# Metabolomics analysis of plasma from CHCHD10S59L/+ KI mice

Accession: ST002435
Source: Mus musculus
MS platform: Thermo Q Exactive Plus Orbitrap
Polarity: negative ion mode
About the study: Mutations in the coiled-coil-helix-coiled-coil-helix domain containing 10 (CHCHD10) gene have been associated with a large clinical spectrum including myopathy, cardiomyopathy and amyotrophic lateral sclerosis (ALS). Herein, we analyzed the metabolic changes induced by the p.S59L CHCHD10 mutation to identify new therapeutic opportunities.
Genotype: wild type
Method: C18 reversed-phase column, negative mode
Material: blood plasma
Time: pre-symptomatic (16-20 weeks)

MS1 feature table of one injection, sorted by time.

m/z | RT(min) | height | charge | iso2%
309.208 | 11.28 | 1.7e5 | - | -
283.153 | 11.29 | 7.8e5 | 1 | -
211.134 | 11.29 | 5.2e5 | - | -
289.203 | 11.29 | 4.0e5 | 1 | -
351.141 | 11.29 | 3.1e5 | 1 | -
323.187 | 11.29 | 2.2e5 | 1 | -
359.264 | 11.29 | 1.9e5 | - | -
227.129 | 11.30 | 8.0e5 | 1 | -
199.134 | 11.30 | 3.7e5 | - | -
237.150 | 11.30 | 2.8e5 | - | -
256.192 | 11.30 | 9.8e5 | 1 | -
363.219 | 11.31 | 3.6e5 | 1 | -
443.157 | 11.31 | 2.6e5 | 1 | -
376.271 | 11.31 | 1.9e5 | - | -
270.172 | 11.31 | 2.0e5 | - | -
101.060 | 11.31 | 1.8e5 | - | -
307.117 | 11.32 | 1.1e6 | 1 | -
375.104 | 11.32 | 2.2e5 | - | -
409.272 | 11.33 | 3.8e5 | 1 | -
228.160 | 11.33 | 6.0e5 | - | -
68.994 | 11.34 | 9.5e5 | - | -
374.255 | 11.35 | 7.6e5 | 1 | -
313.203 | 11.35 | 1.8e5 | - | -
473.139 | 11.35 | 3.3e5 | 1 | -
307.203 | 11.35 | 1.6e5 | - | -
399.134 | 11.36 | 2.6e5 | 1 | -
338.234 | 11.36 | 1.7e5 | - | -
242.140 | 11.36 | 2.5e5 | - | -
405.151 | 11.37 | 8.7e5 | - | -
118.926 | 11.37 | 3.0e5 | - | -
491.122 | 11.37 | 3.9e5 | 1 | -
329.152 | 11.37 | 3.4e5 | 1 | 20
423.135 | 11.37 | 6.5e5 | 1 | -
497.139 | 11.37 | 6.5e5 | 1 | -
587.360 | 11.37 | 5.1e5 | 1 | -
393.102 | 11.37 | 5.0e5 | - | -
351.135 | 11.37 | 3.4e5 | 1 | 34
609.342 | 11.37 | 3.3e5 | 1 | -
376.099 | 11.37 | 2.2e5 | - | -
559.110 | 11.37 | 1.9e5 | 1 | -
341.198 | 11.38 | 3.5e5 | 1 | -
565.127 | 11.38 | 3.1e5 | 1 | -
309.171 | 11.38 | 7.7e5 | 1 | -
351.218 | 11.38 | 3.5e5 | 1 | -
118.926 | 11.38 | 3.3e5 | - | -
316.156 | 11.38 | 2.4e5 | - | -
343.213 | 11.38 | 1.7e5 | 1 | -
327.180 | 11.38 | 1.7e5 | - | -
259.192 | 11.39 | 8.6e5 | 1 | -
399.203 | 11.39 | 5.1e5 | 1 | -
359.208 | 11.40 | 1.8e5 | - | -
323.223 | 11.41 | 4.4e5 | 1 | -
329.245 | 11.41 | 2.1e5 | - | -
411.287 | 11.41 | 6.7e5 | - | -
344.245 | 11.41 | 5.8e5 | 1 | -
634.301 | 11.42 | 3.3e5 | 1 | -
340.213 | 11.42 | 2.5e5 | - | -
239.165 | 11.42 | 1.8e5 | - | -
179.107 | 11.42 | 1.9e5 | - | -
283.192 | 11.43 | 1.6e5 | - | -
292.154 | 11.43 | 2.2e5 | - | -
287.223 | 11.43 | 2.2e5 | - | -
285.165 | 11.43 | 1.8e5 | - | -
211.134 | 11.44 | 6.9e5 | 1 | -
664.309 | 11.44 | 5.1e5 | 1 | -
732.297 | 11.44 | 2.0e5 | - | -
173.926 | 11.44 | 3.8e5 | - | -
230.986 | 11.44 | 2.9e5 | - | -
331.214 | 11.44 | 2.1e5 | - | -
299.187 | 11.45 | 9.5e5 | 1 | -
730.281 | 11.45 | 2.0e5 | 1 | -
662.294 | 11.45 | 6.0e5 | 1 | -
190.928 | 11.45 | 4.3e5 | - | -
342.229 | 11.47 | 2.3e5 | 1 | -
118.926 | 11.49 | 2.9e5 | - | -
395.100 | 11.49 | 2.5e5 | - | -
469.105 | 11.49 | 2.0e5 | - | -
401.117 | 11.49 | 4.7e5 | 1 | -
327.113 | 11.49 | 3.3e5 | - | -
225.149 | 11.49 | 1.9e5 | - | -
333.129 | 11.50 | 9.9e5 | 1 | -
254.906 | 11.50 | 6.9e5 | - | -
256.903 | 11.50 | 6.4e5 | - | -
258.900 | 11.50 | 2.3e5 | - | -
415.172 | 11.50 | 1.6e5 | - | -
267.161 | 11.50 | 5.3e5 | - | -
347.185 | 11.50 | 4.2e5 | 1 | -
284.224 | 11.50 | 2.8e5 | - | -
353.234 | 11.51 | 5.8e5 | 1 | -
351.180 | 11.51 | 2.9e5 | 1 | -
270.172 | 11.52 | 2.6e5 | - | -
303.218 | 11.52 | 1.8e5 | - | -
471.312 | 11.52 | 1.8e5 | 1 | -
255.161 | 11.53 | 7.1e5 | 1 | -
357.248 | 11.54 | 5.4e5 | - | -
514.285 | 11.54 | 2.4e5 | 1 | -
346.216 | 11.54 | 1.6e5 | - | -
181.123 | 11.54 | 1.9e5 | - | -
377.234 | 11.54 | 1.7e5 | - | -
240.161 | 11.54 | 1.7e5 | - | -
405.265 | 11.54 | 6.0e5 | 1 | -
295.155 | 11.54 | 1.9e5 | - | -
367.213 | 11.55 | 1.9e5 | - | -
399.203 | 11.56 | 9.0e5 | 1 | -
212.129 | 11.56 | 1.8e5 | - | -
431.229 | 11.57 | 1.8e5 | - | -
349.203 | 11.58 | 6.2e5 | 1 | -
326.234 | 11.58 | 5.6e5 | 1 | -
228.161 | 11.58 | 3.1e5 | - | -
333.208 | 11.58 | 2.7e5 | 1 | -
255.122 | 11.58 | 1.7e5 | - | -
227.165 | 11.58 | 9.4e5 | 1 | -
259.192 | 11.58 | 1.7e5 | - | -
252.161 | 11.58 | 1.6e5 | - | -
251.129 | 11.58 | 1.9e5 | - | -
169.123 | 11.58 | 1.8e5 | - | -
187.133 | 11.59 | 7.9e5 | 1 | -
333.137 | 11.59 | 2.2e5 | - | -
341.234 | 11.59 | 1.8e5 | - | -
118.926 | 11.59 | 2.9e5 | - | -
352.250 | 11.59 | 2.2e5 | - | -
303.218 | 11.59 | 2.1e5 | 1 | -
229.181 | 11.60 | 8.8e5 | - | -
343.250 | 11.60 | 5.3e5 | 1 | -
201.149 | 11.60 | 4.7e5 | 1 | -
393.266 | 11.60 | 4.5e5 | 1 | -
157.086 | 11.60 | 3.9e5 | - | -
338.196 | 11.60 | 3.7e5 | - | -
373.203 | 11.61 | 2.2e5 | - | -
354.229 | 11.62 | 9.2e5 | 1 | -
213.149 | 11.62 | 8.9e5 | 1 | -
309.208 | 11.62 | 5.1e5 | 1 | -
611.244 | 11.62 | 2.1e5 | 1 | -
297.169 | 11.62 | 1.9e5 | - | -
537.239 | 11.62 | 1.6e5 | 1 | -
543.256 | 11.62 | 5.5e5 | 1 | -
211.134 | 11.62 | 2.2e5 | - | -
283.156 | 11.62 | 1.9e5 | - | -
117.918 | 11.62 | 8.0e5 | - | -
620.321 | 11.62 | 2.5e5 | 1 | -
167.143 | 11.62 | 1.7e5 | - | -
655.149 | 11.63 | 1.7e5 | - | -
290.140 | 11.63 | 2.5e5 | - | -
253.145 | 11.64 | 2.0e5 | - | -
473.253 | 11.64 | 7.0e5 | 1 | -
351.180 | 11.64 | 5.4e5 | 1 | -
342.229 | 11.64 | 2.5e5 | 1 | -
395.206 | 11.64 | 2.4e5 | - | -
304.023 | 11.64 | 2.0e5 | - | -
327.218 | 11.65 | 1.1e6 | 1 | -
302.026 | 11.65 | 5.3e5 | - | -
511.249 | 11.65 | 2.7e5 | 1 | -
541.241 | 11.65 | 2.5e5 | 1 | -
198.113 | 11.65 | 1.9e5 | - | -
311.223 | 11.66 | 8.6e5 | 1 | -
118.926 | 11.66 | 3.1e5 | - | -
379.211 | 11.66 | 1.8e5 | - | -
293.213 | 11.66 | 1.8e5 | - | -
387.240 | 11.66 | 1.7e5 | - | -
307.192 | 11.66 | 3.7e5 | 1 | -
473.328 | 11.66 | 2.5e5 | 1 | -
208.098 | 11.66 | 1.9e5 | - | -
329.234 | 11.66 | 3.8e5 | 1 | -
237.150 | 11.66 | 2.1e5 | - | -
281.137 | 11.67 | 1.8e5 | - | -
254.177 | 11.68 | 3.7e5 | 1 | -
118.926 | 11.68 | 3.0e5 | - | -
197.118 | 11.68 | 1.7e5 | - | -
353.234 | 11.68 | 7.4e5 | 1 | -
225.150 | 11.68 | 5.7e5 | 1 | -
421.223 | 11.69 | 3.4e5 | - | -
132.922 | 11.69 | 6.8e5 | - | -
273.208 | 11.70 | 7.4e5 | 1 | -
241.145 | 11.70 | 3.9e5 | 1 | -
351.218 | 11.70 | 3.6e5 | - | -
411.238 | 11.70 | 1.9e5 | - | -
341.196 | 11.70 | 1.7e5 | - | -
316.250 | 11.71 | 9.8e5 | 1 | -
357.208 | 11.71 | 1.9e5 | - | -
257.049 | 11.72 | 9.7e5 | 1 | -
113.988 | 11.72 | 4.4e5 | - | -
554.311 | 11.72 | 4.2e5 | 1 | -
286.052 | 11.72 | 3.6e5 | - | -
193.087 | 11.72 | 3.0e5 | - | -
313.203 | 11.72 | 2.1e5 | 1 | 42
287.082 | 11.72 | 2.0e5 | - | -
491.045 | 11.73 | 1.7e5 | - | -
423.057 | 11.73 | 1.6e5 | - | -
393.266 | 11.74 | 4.6e5 | 1 | -
421.156 | 11.74 | 4.9e5 | 1 | 31
499.172 | 11.74 | 4.0e5 | 1 | -
517.131 | 11.74 | 2.0e5 | 1 | -
117.918 | 11.74 | 8.2e5 | - | -
315.218 | 11.74 | 1.9e5 | - | -
132.922 | 11.75 | 7.2e5 | - | -
339.218 | 11.75 | 5.0e5 | 1 | -
351.180 | 11.75 | 4.3e5 | 1 | -
511.249 | 11.75 | 4.3e5 | 1 | -
256.192 | 11.75 | 3.6e5 | 1 | -
354.229 | 11.77 | 4.4e5 | 1 | -
249.150 | 11.77 | 1.6e5 | - | -
118.926 | 11.77 | 3.3e5 | - | -
358.170 | 11.77 | 2.9e5 | - | -
464.302 | 11.77 | 2.2e5 | 1 | -
365.195 | 11.78 | 5.3e5 | - | -
347.146 | 11.78 | 4.6e5 | - | -
429.250 | 11.78 | 3.0e5 | 1 | -
381.193 | 11.78 | 1.7e5 | - | -
415.133 | 11.78 | 1.9e5 | - | -
523.262 | 11.79 | 2.1e5 | 1 | -
455.275 | 11.80 | 3.7e5 | 1 | -
394.891 | 11.81 | 1.7e5 | - | -
556.327 | 11.82 | 3.9e5 | 1 | -
269.176 | 11.82 | 4.2e5 | 1 | -
117.918 | 11.82 | 7.9e5 | - | -
377.270 | 11.83 | 7.3e5 | 1 | -
118.926 | 11.85 | 2.7e5 | - | -
431.211 | 11.86 | 1.8e5 | - | -
437.292 | 11.86 | 4.8e5 | 1 | -
118.926 | 11.86 | 2.8e5 | - | -
117.918 | 11.87 | 7.7e5 | - | -
281.176 | 11.87 | 2.2e5 | - | -
348.232 | 11.87 | 1.6e5 | 1 | 41
333.208 | 11.87 | 2.5e5 | - | -
253.181 | 11.87 | 1.9e5 | - | -
241.181 | 11.88 | 7.8e5 | - | -
355.211 | 11.88 | 6.4e5 | 1 | -
377.195 | 11.88 | 4.7e5 | 1 | -
423.199 | 11.88 | 2.1e5 | 1 | -
445.183 | 11.88 | 1.6e5 | 1 | -
349.203 | 11.89 | 4.6e5 | 1 | -
197.118 | 11.89 | 2.0e5 | - | -
311.185 | 11.91 | 6.4e5 | 1 | -
433.183 | 11.91 | 5.5e5 | - | -
501.171 | 11.91 | 2.9e5 | 1 | -
379.172 | 11.91 | 2.3e5 | 1 | -
582.332 | 11.92 | 1.9e5 | - | -
117.918 | 11.92 | 7.8e5 | - | -
648.315 | 11.92 | 3.8e5 | - | -
349.239 | 11.92 | 3.0e5 | - | -
342.229 | 11.92 | 2.8e5 | - | -
581.330 | 11.94 | 7.0e5 | - | -
646.299 | 11.94 | 3.1e5 | - | -
716.302 | 11.94 | 2.2e5 | - | -
649.318 | 11.94 | 1.8e5 | - | -
283.153 | 11.94 | 3.2e5 | 1 | -
117.918 | 11.95 | 8.4e5 | - | -
118.926 | 11.95 | 2.8e5 | - | -
301.239 | 11.96 | 3.5e5 | 1 | -
393.266 | 11.96 | 2.2e5 | 1 | -
348.232 | 11.96 | 1.8e5 | - | -
602.311 | 11.96 | 1.7e5 | 1 | -
201.149 | 11.97 | 5.1e5 | - | -
253.145 | 11.97 | 3.5e5 | 1 | -
277.181 | 11.97 | 1.8e5 | - | -
117.918 | 11.98 | 7.6e5 | - | -
270.208 | 11.98 | 4.4e5 | - | -
327.218 | 11.99 | 5.5e5 | - | -
447.199 | 12.00 | 5.6e5 | - | -
250.112 | 12.00 | 2.7e5 | - | -
515.186 | 12.00 | 2.3e5 | 1 | -
391.138 | 12.01 | 2.8e5 | - | -
307.153 | 12.01 | 3.7e5 | 1 | -
279.160 | 12.01 | 2.7e5 | 1 | -
355.211 | 12.02 | 6.7e5 | 1 | -
445.183 | 12.02 | 6.0e5 | 1 | -
353.234 | 12.02 | 2.8e5 | - | -
209.118 | 12.02 | 2.7e5 | 1 | -
423.199 | 12.02 | 2.2e5 | 1 | -
359.208 | 12.02 | 2.1e5 | 1 | -
439.166 | 12.02 | 1.9e5 | 1 | -
513.170 | 12.02 | 2.1e5 | 1 | -
241.181 | 12.03 | 4.0e5 | 1 | -
227.165 | 12.03 | 3.2e5 | 1 | -
359.245 | 12.03 | 2.3e5 | - | -
437.292 | 12.03 | 6.1e5 | 1 | -
459.274 | 12.03 | 1.8e5 | 1 | -
118.926 | 12.04 | 3.0e5 | - | -
117.918 | 12.04 | 8.4e5 | - | -
391.286 | 12.05 | 3.4e5 | 1 | -
285.208 | 12.05 | 3.1e5 | 1 | -
304.192 | 12.06 | 3.9e5 | 1 | -
305.174 | 12.06 | 2.6e5 | 1 | -
373.203 | 12.06 | 3.3e5 | 1 | -
313.239 | 12.07 | 6.3e5 | - | -
361.162 | 12.08 | 3.4e5 | 1 | -
293.174 | 12.08 | 1.0e6 | 1 | -
279.197 | 12.08 | 2.9e5 | 1 | -
117.918 | 12.09 | 7.8e5 | - | -
295.192 | 12.09 | 2.3e5 | 1 | -
554.311 | 12.09 | 1.9e5 | 1 | -
367.192 | 12.10 | 1.7e5 | 1 | -
340.250 | 12.10 | 6.9e5 | 1 | -
628.327 | 12.10 | 2.7e5 | 1 | -
384.276 | 12.10 | 2.2e5 | 1 | -
341.234 | 12.10 | 1.9e5 | - | -
359.187 | 12.11 | 1.6e5 | - | -
604.327 | 12.11 | 4.4e5 | 1 | -
117.918 | 12.11 | 7.3e5 | - | -
381.240 | 12.11 | 3.0e5 | - | -
344.980 | 12.11 | 1.8e5 | - | -
301.239 | 12.12 | 4.2e5 | - | -
345.132 | 12.13 | 3.0e5 | 1 | -
146.960 | 12.14 | 6.3e5 | - | -
405.229 | 12.14 | 4.6e5 | 1 | -
118.926 | 12.14 | 2.7e5 | - | -
475.268 | 12.15 | 1.1e6 | 1 | -
117.918 | 12.15 | 8.2e5 | - | -
543.256 | 12.15 | 4.3e5 | 1 | -
441.316 | 12.15 | 2.8e5 | - | -
443.243 | 12.15 | 2.4e5 | - | -
483.363 | 12.15 | 1.9e5 | - | -
333.208 | 12.15 | 1.9e5 | - | -
611.244 | 12.15 | 1.9e5 | - | -
229.144 | 12.16 | 3.6e5 | 1 | -
391.286 | 12.16 | 4.9e5 | 1 | -
514.285 | 12.16 | 2.8e5 | - | -
310.239 | 12.17 | 2.7e5 | 1 | -
298.239 | 12.17 | 1.9e5 | 1 | -
429.196 | 12.17 | 1.7e5 | - | -
221.155 | 12.18 | 2.5e5 | 1 | -
451.230 | 12.18 | 1.6e5 | - | -
117.918 | 12.18 | 7.5e5 | - | -
267.197 | 12.18 | 4.6e5 | 1 | -
383.242 | 12.19 | 4.3e5 | 1 | -
648.314 | 12.19 | 1.6e5 | - | -
357.229 | 12.19 | 9.8e5 | 1 | -
582.343 | 12.19 | 3.3e5 | 1 | -
201.113 | 12.19 | 2.4e5 | - | -
255.197 | 12.20 | 8.0e5 | 1 | -
379.211 | 12.20 | 2.5e5 | - | -
325.239 | 12.20 | 2.1e5 | 1 | -
301.239 | 12.20 | 4.7e5 | 1 | -
581.330 | 12.20 | 2.8e5 | - | -
365.141 | 12.20 | 1.6e5 | - | -
117.918 | 12.21 | 8.4e5 | - | -
415.271 | 12.21 | 3.9e5 | 1 | -
377.195 | 12.21 | 1.9e5 | 1 | -
257.213 | 12.22 | 1.1e6 | 1 | -
325.200 | 12.22 | 2.5e5 | 1 | -
447.162 | 12.23 | 2.3e5 | - | -
457.333 | 12.24 | 8.9e5 | 1 | 6
118.926 | 12.24 | 2.6e5 | - | -
525.321 | 12.24 | 2.5e5 | 1 | -
417.229 | 12.25 | 2.5e5 | 1 | -
117.918 | 12.25 | 8.7e5 | - | -
241.181 | 12.25 | 4.0e5 | - | -
554.311 | 12.26 | 1.7e5 | 1 | -
171.102 | 12.27 | 5.6e5 | 1 | -
328.904 | 12.27 | 3.7e5 | - | -
249.032 | 12.27 | 1.7e5 | - | -
441.250 | 12.28 | 2.2e5 | - | -
293.213 | 12.29 | 3.4e5 | - | -
192.928 | 12.29 | 5.0e5 | - | -
256.192 | 12.30 | 3.0e5 | 1 | -
117.918 | 12.30 | 8.7e5 | - | -
335.223 | 12.31 | 9.0e5 | 1 | -
229.181 | 12.31 | 3.5e5 | 1 | -
359.224 | 12.31 | 2.1e5 | 1 | -
291.197 | 12.31 | 2.2e5 | - | -
357.208 | 12.31 | 2.0e5 | - | -
403.211 | 12.31 | 1.8e5 | 1 | -
371.245 | 12.33 | 8.9e5 | 1 | -
118.926 | 12.33 | 2.8e5 | - | -
357.229 | 12.33 | 6.9e5 | - | -
90.932 | 12.33 | 3.7e5 | - | -
298.157 | 12.33 | 2.3e5 | - | -
393.227 | 12.33 | 2.2e5 | 1 | -
295.228 | 12.34 | 2.5e5 | 1 | -
379.211 | 12.34 | 2.1e5 | - | -
301.239 | 12.35 | 4.9e5 | 1 | -
115.907 | 12.36 | 1.8e5 | - | -
340.250 | 12.36 | 5.0e5 | - | -
383.242 | 12.37 | 4.0e5 | 1 | -
580.257 | 12.38 | 5.9e5 | 1 | -
457.333 | 12.38 | 5.6e5 | 1 | -
255.197 | 12.38 | 3.0e5 | 1 | -
525.321 | 12.38 | 2.7e5 | 1 | -
648.245 | 12.38 | 2.0e5 | 1 | -
297.208 | 12.38 | 2.0e5 | - | -
393.250 | 12.38 | 5.5e5 | 1 | -
503.339 | 12.38 | 2.1e5 | 1 | -
215.165 | 12.38 | 2.0e5 | - | -
269.155 | 12.39 | 3.0e5 | - | -
332.237 | 12.40 | 1.7e5 | - | -
513.245 | 12.40 | 7.4e5 | - | -
344.281 | 12.40 | 3.8e5 | - | -
313.182 | 12.40 | 3.7e5 | 1 | -
423.276 | 12.40 | 3.6e5 | 1 | -
375.177 | 12.40 | 3.5e5 | 1 | -
270.216 | 12.40 | 3.2e5 | - | -
337.239 | 12.40 | 2.2e5 | 1 | -
507.228 | 12.40 | 1.9e5 | 1 | -
443.165 | 12.40 | 1.8e5 | - | -
581.233 | 12.41 | 3.8e5 | 1 | -
330.221 | 12.41 | 2.3e5 | 1 | -
381.169 | 12.41 | 2.0e5 | 1 | -
337.200 | 12.42 | 2.4e5 | 1 | -
310.239 | 12.43 | 5.0e5 | 1 | -
323.223 | 12.43 | 2.1e5 | 1 | -
